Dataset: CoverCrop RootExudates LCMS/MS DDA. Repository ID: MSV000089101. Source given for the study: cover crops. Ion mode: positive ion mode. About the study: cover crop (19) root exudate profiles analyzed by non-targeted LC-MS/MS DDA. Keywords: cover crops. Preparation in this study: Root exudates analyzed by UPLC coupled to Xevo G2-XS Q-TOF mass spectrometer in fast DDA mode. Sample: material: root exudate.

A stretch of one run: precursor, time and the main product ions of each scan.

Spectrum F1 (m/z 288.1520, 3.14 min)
mz = np.array([67.0605, 245.1574, 112.1135, 84.0807, 171.1183, 93.0666, 97.0581, 209.1221, 270.0961, 217.1047, 240.0798, 168.1118, 130.0508, 132.0859, 127.0584, 149.0663, 112.0398, 195.0543])
i = np.array([10000, 9863, 7964, 7163, 7026, 6758, 6621, 6621, 6353, 6079, 5947, 5674, 5542, 5405, 5269, 5269, 5200, 4595])

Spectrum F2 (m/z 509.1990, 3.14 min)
mz = np.array([288.0629, 162.0683, 280.0228, 323.0999, 381.0625, 464.1802, 382.0207, 451.2209, 229.1575, 166.0582, 250.1007, 389.2125, 404.1635, 422.2023, 255.1440, 334.1515, 469.0494, 184.0835])
i = np.array([10000, 8398, 6801, 6665, 6000, 5864, 5733, 5091, 4932, 4665, 4665, 4398, 4000, 4000, 3866, 3733, 3466, 3332])

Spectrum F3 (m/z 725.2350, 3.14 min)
mz = np.array([471.0381, 635.2448, 609.1725, 144.0502, 495.1531, 276.0178, 533.0792, 210.0891, 346.1247, 709.1288, 560.6772, 562.1813, 339.0370, 582.0258, 450.1129, 581.1833, 173.0948, 441.0360])
i = np.array([10000, 9020, 7802, 7559, 7559, 7316, 6583, 6340, 5854, 5607, 5364, 5364, 5121, 5121, 4879, 4879, 4632, 4632])

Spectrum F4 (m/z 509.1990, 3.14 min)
mz = np.array([421.1823, 208.0654, 363.2083, 126.0632, 409.1679, 421.9859, 382.1835, 311.1205, 369.1566, 373.7820, 151.0848, 317.1024, 370.1054, 407.1893, 209.9707, 293.9404, 105.0360, 136.1171])
i = np.array([10000, 9649, 8754, 8039, 8039, 7860, 7680, 7145, 6965, 6789, 5895, 5715, 5715, 5715, 5360, 5180, 5000, 5000])

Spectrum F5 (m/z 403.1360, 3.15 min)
mz = np.array([156.0832, 301.1427, 139.0971, 137.0826, 270.1972, 186.1083, 112.0815, 149.1037, 109.0308, 139.0805, 180.1090, 188.0429, 241.0501, 102.0507, 171.1222, 149.0662, 223.0160, 309.1971])
i = np.array([10000, 4628, 4000, 2972, 2914, 2685, 2571, 2400, 2343, 2343, 2343, 2343, 2343, 2286, 2286, 2228, 2228, 1943])

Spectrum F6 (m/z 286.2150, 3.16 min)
mz = np.array([142.1292, 142.1217, 114.0883, 172.0861, 161.0864, 72.0835, 168.1071, 134.1008, 242.1044, 147.0956, 214.0566, 269.1137, 121.0648, 176.0710, 169.0770, 111.0872, 86.0961, 181.0938])
i = np.array([10000, 4651, 2407, 1832, 1545, 1281, 1237, 1170, 1126, 1038, 1038, 1016, 994, 994, 972, 950, 883, 883])

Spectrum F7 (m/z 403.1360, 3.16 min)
mz = np.array([245.1079, 261.1422, 302.0581, 287.1836, 345.1622, 262.1672, 286.1138, 277.1190, 182.0922, 361.2206, 190.0422, 125.0993, 148.0855, 135.0537, 184.0994, 386.1613, 140.0751, 219.1840])
i = np.array([10000, 10000, 10000, 9535, 8458, 7384, 7229, 7074, 6919, 6768, 5996, 5845, 5845, 5690, 5690, 5384, 5074, 5074])

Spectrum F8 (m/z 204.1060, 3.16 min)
mz = np.array([146.0961, 160.1062, 131.0744, 160.1229, 164.0679, 161.1145, 163.0563, 108.0772, 187.0439, 109.0036, 75.0088, 92.0612, 186.1312, 162.1334, 175.0645, 189.1116, 79.0616, 79.0393])
i = np.array([10000, 1700, 1394, 1168, 1045, 901, 901, 881, 881, 861, 840, 840, 779, 738, 738, 738, 697, 656])

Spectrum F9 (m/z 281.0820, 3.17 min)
mz = np.array([91.0551, 118.0667, 74.0596, 116.0480, 199.0811, 56.0497, 199.0699, 200.1593, 246.0777, 102.0571, 180.0905, 144.0862, 154.0892, 222.1272, 123.0508, 222.0885, 125.0735, 178.1121])
i = np.array([10000, 1615, 1287, 1107, 1058, 875, 803, 756, 710, 669, 576, 561, 531, 516, 493, 479, 471, 441])

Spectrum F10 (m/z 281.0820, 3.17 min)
mz = np.array([91.0536, 199.0679, 148.1165, 93.0774, 136.0774, 134.0636, 181.0582, 199.0810, 109.0794, 147.0973, 263.1467, 117.0546, 148.0802, 153.0668, 122.0749, 111.0493, 136.0828, 166.0880])
i = np.array([10000, 2345, 1791, 1547, 1284, 1250, 1160, 1035, 1031, 1031, 953, 799, 747, 696, 683, 670, 657, 606])

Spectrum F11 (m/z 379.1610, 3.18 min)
mz = np.array([266.1818, 362.1547, 219.1516, 358.9172, 286.1681, 338.1539, 108.0761, 116.0344, 297.1134, 267.1459, 165.1127, 206.1281, 213.1115, 338.1408, 119.0461, 174.0589, 252.0516, 168.0898])
i = np.array([10000, 7200, 6083, 4823, 4753, 4644, 4337, 4127, 3847, 3707, 3637, 3497, 3497, 3427, 3357, 3287, 3287, 3217])

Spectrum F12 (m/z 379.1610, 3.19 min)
mz = np.array([266.1859, 317.0988, 111.0492, 235.1265, 261.1145, 219.1225, 379.1612, 161.0634, 167.0843, 363.1954, 124.1096, 229.1685, 98.0561, 165.0512, 319.1392, 174.1517, 316.0820, 215.1687])
i = np.array([10000, 4545, 3896, 3768, 3768, 3443, 3378, 3248, 3183, 3119, 2924, 2859, 2664, 2664, 2597, 2468, 2468, 2338])

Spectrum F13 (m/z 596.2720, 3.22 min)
mz = np.array([258.1724, 222.1469, 276.1795, 241.1751, 578.2748, 402.2141, 596.2651, 579.2921, 237.1195, 240.1536, 578.3133, 349.0798, 107.0723, 259.1662, 223.1598, 440.1031, 537.2847, 284.1347])
i = np.array([10000, 5945, 5374, 3625, 3586, 2378, 2140, 1773, 1693, 1612, 1291, 1269, 1249, 1198, 1147, 1088, 1088, 988])

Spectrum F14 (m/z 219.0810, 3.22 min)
mz = np.array([160.0355, 137.0774, 123.0678, 138.0885, 160.0464, 133.0293, 137.0677, 130.0290, 109.0799, 138.0961, 95.0610, 142.0255, 160.1087, 118.0678, 120.0895, 136.0819, 149.1002, 119.0664])
i = np.array([10000, 6021, 3550, 3474, 3315, 2964, 2729, 2642, 2455, 1870, 1472, 1271, 1254, 1169, 1069, 1049, 1049, 988])

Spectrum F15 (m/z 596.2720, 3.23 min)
mz = np.array([276.1818, 222.1488, 258.1696, 222.1615, 578.2742, 240.1599, 578.3029, 579.2920, 258.1843, 384.2060, 440.1103, 259.1689, 402.2034, 385.2038, 258.1557, 295.0614, 458.1117, 223.1492])
i = np.array([10000, 7994, 7505, 5889, 5889, 5489, 4803, 4324, 2700, 1767, 1744, 1697, 1511, 1442, 1421, 1210, 1186, 1160])

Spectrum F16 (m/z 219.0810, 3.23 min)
mz = np.array([160.0421, 138.0936, 137.0711, 141.0194, 146.0966, 118.0636, 160.1142, 202.1152, 133.0314, 159.1062, 184.1111, 201.0464, 130.0709, 95.0592, 109.0749, 138.0555, 123.0704, 82.9864])
i = np.array([10000, 3420, 1924, 1562, 1121, 1110, 1110, 1097, 1017, 971, 792, 724, 589, 589, 577, 577, 566, 555])

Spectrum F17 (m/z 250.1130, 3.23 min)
mz = np.array([91.0535, 107.0493, 79.0546, 135.0522, 135.0416, 106.0634, 150.0545, 98.1003, 186.1254, 134.0986, 98.0942, 140.0601, 187.1285, 207.0012, 204.1714, 97.0898, 136.0477, 232.1235])
i = np.array([10000, 8716, 8628, 6353, 5469, 4436, 3901, 3567, 2786, 1787, 1637, 1516, 1382, 1315, 1293, 1271, 1255, 1127])

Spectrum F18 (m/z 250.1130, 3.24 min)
mz = np.array([107.0513, 135.0452, 186.1268, 91.0555, 79.0591, 98.0971, 186.1349, 98.0924, 79.0525, 81.0687, 106.0673, 204.1361, 132.0496, 96.0873, 187.1356, 150.0623, 109.0711, 148.0763])
i = np.array([10000, 9302, 4368, 3511, 2878, 2563, 2271, 2017, 1835, 1685, 1421, 1353, 1311, 1182, 1107, 1013, 971, 954])

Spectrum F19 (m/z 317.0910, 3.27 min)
mz = np.array([189.0054, 236.0937, 259.1206, 190.0209, 217.1042, 121.0708, 190.1105, 217.9534, 149.0218, 236.1046, 216.1506, 236.9991, 181.0694, 153.0841, 173.0124, 115.0437, 93.0404, 112.1072])
i = np.array([10000, 6673, 3921, 3306, 2820, 2550, 2311, 2293, 2255, 2095, 1928, 1828, 1794, 1762, 1762, 1728, 1662, 1662])

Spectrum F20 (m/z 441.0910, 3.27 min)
mz = np.array([177.0876, 247.0626, 236.9402, 359.0322, 359.0177, 319.0182, 221.1340, 267.1268, 159.0769, 203.0802, 297.1107, 424.1660, 352.9954, 425.1519, 384.1424, 364.1826, 297.0822, 352.0893])
i = np.array([10000, 2476, 2212, 1757, 1368, 1285, 982, 954, 885, 844, 816, 802, 775, 746, 705, 692, 677, 677])

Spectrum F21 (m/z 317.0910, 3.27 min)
mz = np.array([189.0055, 236.0990, 149.0215, 217.1031, 190.0077, 217.0867, 137.0626, 217.1146, 236.0843, 271.0624, 183.0987, 96.0457, 278.0184, 188.0795, 218.0865, 168.1011, 226.1098, 235.1146])
i = np.array([10000, 3936, 3765, 3696, 2788, 2673, 2585, 2418, 2084, 2025, 2015, 2012, 2012, 1897, 1836, 1609, 1523, 1494])

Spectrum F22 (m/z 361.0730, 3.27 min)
mz = np.array([304.0822, 203.0343, 319.1317, 153.0592, 206.0890, 305.0807, 262.1236, 185.0577, 204.0405, 216.1329, 124.0428, 156.1490, 335.2215, 218.0991, 266.1852, 137.1001, 161.0963, 273.0942])
i = np.array([10000, 4546, 2961, 2404, 1531, 1495, 1442, 1425, 1406, 1310, 1282, 1282, 1263, 1210, 1175, 1157, 1139, 1014])

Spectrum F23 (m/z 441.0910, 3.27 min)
mz = np.array([177.0897, 177.0827, 247.0690, 131.0809, 236.9398, 265.0694, 178.0846, 353.2031, 379.1472, 247.0491, 359.0178, 135.0734, 249.1303, 112.1125, 425.2147, 126.9791, 360.0973, 241.1179])
i = np.array([10000, 4080, 1333, 1292, 1205, 1143, 955, 790, 764, 762, 715, 688, 688, 632, 595, 511, 511, 493])

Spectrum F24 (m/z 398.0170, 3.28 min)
mz = np.array([357.0149, 357.0327, 298.1645, 358.0217, 311.0164, 213.0531, 189.1040, 280.0618, 320.9605, 188.0904, 381.1539, 283.0294, 182.1358, 269.0013, 207.0654, 100.1220, 147.0750, 169.0901])
i = np.array([10000, 4995, 3010, 2712, 1891, 1487, 1305, 1288, 1233, 1179, 1160, 1106, 1088, 1033, 979, 961, 943, 943])

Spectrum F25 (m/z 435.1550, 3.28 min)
mz = np.array([120.0720, 141.0602, 337.0226, 245.0639, 435.1513, 216.0672, 246.0552, 149.0290, 344.1680, 203.1413, 349.0716, 184.0730, 184.0811, 192.1151, 345.1270, 174.1590, 176.1132, 295.2097])
i = np.array([10000, 7750, 7250, 6249, 6168, 5915, 5667, 5083, 4499, 4082, 3916, 3832, 3832, 3665, 3665, 3582, 3582, 3415])

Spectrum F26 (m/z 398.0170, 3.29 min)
mz = np.array([357.0181, 184.0776, 324.1410, 311.0142, 162.1305, 224.0976, 335.1421, 321.1962, 300.1235, 254.0958, 381.2044, 191.0416, 248.1778, 163.0758, 112.1173, 226.1501, 283.0221, 267.0299])
i = np.array([10000, 1265, 953, 840, 726, 641, 632, 604, 568, 566, 554, 500, 500, 490, 481, 472, 472, 462])

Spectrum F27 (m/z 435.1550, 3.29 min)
mz = np.array([204.9855, 435.1570, 172.0961, 267.1009, 265.1250, 245.1585, 265.0789, 276.1241, 371.0090, 374.1253, 418.1700, 354.1037, 405.1784, 204.1441, 211.0693, 418.1563, 353.0929, 285.0862])
i = np.array([10000, 8846, 6806, 5348, 5000, 4444, 3959, 3800, 3751, 3751, 3658, 3264, 3264, 3125, 3125, 3022, 2986, 2916])

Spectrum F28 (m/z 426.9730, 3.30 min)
mz = np.array([149.0234, 409.1124, 123.0552, 340.2649, 279.9799, 242.0018, 104.1122, 270.0110, 226.0078, 184.0684, 247.1336, 180.1096, 165.0929, 409.1709, 283.1542, 251.9901, 386.1977, 324.9940])
i = np.array([10000, 8839, 7630, 7630, 7538, 6977, 6046, 6046, 5953, 5583, 5459, 5305, 5119, 4929, 4837, 4651, 4373, 4093])

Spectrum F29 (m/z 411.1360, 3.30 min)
mz = np.array([203.0510, 411.1359, 206.1405, 174.0840, 273.0995, 210.1547, 393.2017, 197.0498, 184.0765, 197.0649, 247.0562, 159.9887, 205.0965, 120.1029, 330.0993, 277.1559, 237.0751, 141.1074])
i = np.array([10000, 4443, 2328, 2155, 1810, 1788, 1659, 1638, 1617, 1531, 1465, 1336, 1272, 1206, 1142, 1056, 1013, 970])

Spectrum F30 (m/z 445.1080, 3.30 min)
mz = np.array([269.0977, 269.1100, 364.1028, 133.0916, 190.0906, 410.1029, 271.1222, 147.0743, 215.0564, 153.1373, 264.1674, 283.1266, 387.0947, 284.0718, 310.1612, 70.0676, 211.0538, 143.0862])
i = np.array([10000, 7313, 1611, 1496, 1473, 1404, 1381, 1289, 1180, 1174, 1127, 1105, 1105, 1035, 1035, 1013, 990, 966])
